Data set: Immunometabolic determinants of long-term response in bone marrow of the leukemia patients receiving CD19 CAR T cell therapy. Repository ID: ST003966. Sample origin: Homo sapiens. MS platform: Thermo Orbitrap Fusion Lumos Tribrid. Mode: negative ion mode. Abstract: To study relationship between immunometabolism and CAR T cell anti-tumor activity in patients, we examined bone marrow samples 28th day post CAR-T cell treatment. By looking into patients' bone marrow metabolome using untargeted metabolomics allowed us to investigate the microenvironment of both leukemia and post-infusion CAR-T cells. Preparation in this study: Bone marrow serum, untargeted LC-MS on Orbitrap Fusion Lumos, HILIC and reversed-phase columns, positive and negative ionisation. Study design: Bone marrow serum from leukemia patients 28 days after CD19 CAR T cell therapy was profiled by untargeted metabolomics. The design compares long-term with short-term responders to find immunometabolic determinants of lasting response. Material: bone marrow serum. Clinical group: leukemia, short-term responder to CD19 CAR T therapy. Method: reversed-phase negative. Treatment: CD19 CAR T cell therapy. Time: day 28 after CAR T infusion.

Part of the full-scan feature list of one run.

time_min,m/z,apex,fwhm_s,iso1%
7.62,512.1398,1.3e6,2,25
7.62,145.9308,6.9e5,94,-
7.62,225.8974,2.9e5,18,-
7.62,425.1821,2.4e5,2,-
7.63,257.1395,3.4e5,11,-
7.63,283.0282,3.0e5,3,-
7.63,219.8455,2.3e5,10,-
7.63,162.8392,2.0e5,9,-
7.63,433.2083,2.0e5,4,-
7.64,211.0000,5.8e5,17,-
7.64,206.9885,5.0e5,12,-
7.64,196.9844,2.5e5,12,-
7.65,520.1284,6.7e5,3,-
7.67,410.1085,1.0e6,2,-
7.67,400.0796,6.1e5,2,-
7.67,494.1934,3.4e5,2,-
7.67,344.0965,3.3e5,2,-
7.67,171.1027,1.9e5,6,-
7.68,540.1350,8.1e5,2,25
7.68,261.0153,4.7e5,3,-
7.68,364.1028,3.2e5,2,-
7.68,142.9926,2.6e5,33,-
7.68,387.1846,2.4e5,4,-
7.70,511.2549,7.4e5,2,-
7.70,239.0925,4.0e5,3,-
7.70,223.0954,2.7e5,3,-
7.71,622.3239,5.2e5,3,42
7.72,539.2500,1.1e6,2,29
7.72,556.1297,9.3e5,2,23
7.72,517.0178,2.8e5,4,-
7.72,271.0209,2.5e5,41,-
7.72,193.0094,2.2e5,18,-
7.73,481.2445,9.8e5,4,29
7.73,129.0557,3.6e5,119,-
7.73,203.1108,2.0e5,33,-
7.74,464.3019,2.9e5,4,-
7.74,143.0714,2.2e5,27,-
7.75,213.1132,4.7e5,3,-
7.75,159.1027,3.1e5,3,-
7.77,525.2706,6.7e5,3,-
